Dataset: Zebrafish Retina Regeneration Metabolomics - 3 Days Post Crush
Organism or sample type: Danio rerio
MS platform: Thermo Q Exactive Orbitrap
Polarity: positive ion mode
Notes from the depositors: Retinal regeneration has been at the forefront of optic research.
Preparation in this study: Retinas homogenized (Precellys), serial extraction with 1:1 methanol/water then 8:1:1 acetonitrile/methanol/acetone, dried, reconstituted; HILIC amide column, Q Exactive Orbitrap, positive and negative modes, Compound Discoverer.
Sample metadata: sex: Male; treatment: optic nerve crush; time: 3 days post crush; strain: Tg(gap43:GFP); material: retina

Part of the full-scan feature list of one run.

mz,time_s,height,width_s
425.915,332,1.7e5,6
106.029,332,1.3e5,6
257.993,334,5.9e5,7
442.796,334,2.0e5,7
526.757,334,1.9e5,8
140.038,334,1.6e5,8
274.873,335,7.8e5,6
115.123,335,5.1e5,88
188.139,335,4.0e5,5
211.155,335,3.5e5,5
214.130,335,2.3e5,5
123.053,335,1.9e5,6
276.871,335,1.7e5,6
246.134,335,1.6e5,5
358.834,335,1.4e5,7
166.120,335,1.4e5,5
276.180,336,7.4e5,5
318.899,336,3.1e5,5
190.912,336,2.7e5,6
177.055,336,1.3e5,21
244.947,336,1.2e5,5
132.905,336,1.2e5,6
144.102,337,2.5e6,4
112.896,337,3.6e5,6
103.087,337,2.2e5,6
152.071,337,1.9e5,6
258.899,337,1.7e5,5
237.988,337,1.4e5,4
157.097,337,1.2e5,6
162.076,338,6.4e5,6
295.122,338,4.4e5,4
130.086,338,3.1e5,7
183.124,338,2.4e5,4
302.925,338,2.3e5,5
198.124,338,1.9e5,4
359.103,338,1.8e5,6
130.050,338,1.2e5,7
150.977,339,9.1e5,5
106.087,339,2.8e5,7
249.037,339,2.8e5,4
286.951,339,2.4e5,4
125.986,339,2.3e5,5
258.156,339,2.3e5,6
89.108,339,1.4e5,17
182.058,339,1.3e5,5
145.105,340,1.0e6,5
204.134,340,9.3e5,32
323.057,340,6.8e5,3
287.136,340,5.5e5,4
156.077,340,3.5e5,5
176.103,340,2.8e5,6
181.139,340,1.6e5,5
233.149,340,1.6e5,6
307.083,341,2.9e6,4
190.144,341,2.1e6,27
79.022,341,2.0e6,26
244.079,341,1.1e6,4
90.977,341,9.8e5,3
233.063,341,9.1e5,10
285.101,341,4.5e5,4
163.061,341,4.2e5,4
160.108,341,2.0e5,4
242.925,341,1.5e5,5
143.154,341,1.3e5,21
270.977,342,6.3e5,9
114.128,342,5.3e5,25
166.084,342,4.5e5,4
244.111,342,3.9e5,5
141.139,342,2.6e5,36
154.084,342,2.4e5,14
124.097,342,2.0e5,61
349.987,343,5.4e5,9
151.110,343,2.3e5,15
319.284,343,2.2e5,48
355.052,344,1.7e6,6
263.171,344,1.4e6,5
434.061,344,7.7e5,5
404.143,344,6.9e5,5
325.134,344,6.7e5,5
423.039,344,5.8e5,5
176.139,344,4.0e5,5
502.048,344,3.3e5,5
87.729,344,1.8e5,6
73.089,344,1.5e5,6
287.065,345,3.0e6,6
87.044,345,1.9e6,6
86.060,345,1.0e6,6
208.056,345,8.2e5,7
639.458,345,6.6e5,10
712.956,345,5.8e5,12
87.728,345,3.1e5,12
87.727,345,1.8e5,13
102.055,345,1.3e5,6
96.079,345,1.2e5,7
746.950,346,2.3e6,10
814.938,346,1.1e6,6
441.997,346,1.1e6,9
146.118,346,9.9e5,13
673.452,346,7.0e5,9
127.019,346,6.5e5,10
